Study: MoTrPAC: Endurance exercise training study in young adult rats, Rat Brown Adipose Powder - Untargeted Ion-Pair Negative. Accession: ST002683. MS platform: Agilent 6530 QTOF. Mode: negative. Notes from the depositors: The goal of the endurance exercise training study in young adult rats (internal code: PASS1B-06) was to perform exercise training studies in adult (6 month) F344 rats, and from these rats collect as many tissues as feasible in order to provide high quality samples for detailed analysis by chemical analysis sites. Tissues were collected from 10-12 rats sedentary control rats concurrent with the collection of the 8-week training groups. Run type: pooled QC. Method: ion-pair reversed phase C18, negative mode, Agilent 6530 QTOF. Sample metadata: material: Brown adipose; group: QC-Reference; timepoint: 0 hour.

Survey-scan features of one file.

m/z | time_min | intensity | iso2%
986.986 | 14.20 | 2.4e3 | -
946.004 | 14.20 | 2.1e3 | -
926.988 | 14.20 | 2.0e3 | -
930.990 | 14.20 | 2.0e3 | -
956.997 | 14.20 | 2.0e3 | -
553.276 | 14.22 | 8.9e3 | -
283.124 | 14.22 | 6.3e3 | -
694.924 | 14.22 | 4.3e3 | -
1185.002 | 14.22 | 4.1e3 | -
1070.996 | 14.22 | 3.6e3 | -
1189.002 | 14.22 | 3.5e3 | -
1088.993 | 14.22 | 3.3e3 | -
1068.996 | 14.22 | 3.3e3 | -
1018.993 | 14.22 | 3.2e3 | -
994.001 | 14.22 | 2.9e3 | -
1004.991 | 14.22 | 2.8e3 | -
954.993 | 14.22 | 2.6e3 | -
948.987 | 14.22 | 2.5e3 | -
869.236 | 14.22 | 2.3e3 | -
271.216 | 14.22 | 2.3e3 | -
293.165 | 14.22 | 2.2e3 | -
928.986 | 14.22 | 2.1e3 | -
811.967 | 14.22 | 2.1e3 | -
944.991 | 14.22 | 2.0e3 | -
1122.973 | 14.23 | 5.8e3 | -
1149.000 | 14.23 | 4.1e3 | -
1146.998 | 14.23 | 4.1e3 | -
1106.999 | 14.23 | 3.8e3 | -
1084.998 | 14.23 | 3.7e3 | 101
1018.012 | 14.23 | 2.7e3 | -
970.994 | 14.23 | 2.5e3 | -
498.274 | 14.23 | 2.3e3 | -
1183.000 | 14.25 | 4.1e3 | -
1167.004 | 14.25 | 4.0e3 | -
1090.999 | 14.25 | 3.9e3 | -
1102.995 | 14.25 | 3.7e3 | -
1078.994 | 14.25 | 3.5e3 | -
1108.985 | 14.25 | 3.5e3 | -
1044.991 | 14.25 | 3.4e3 | -
1152.012 | 14.25 | 3.4e3 | -
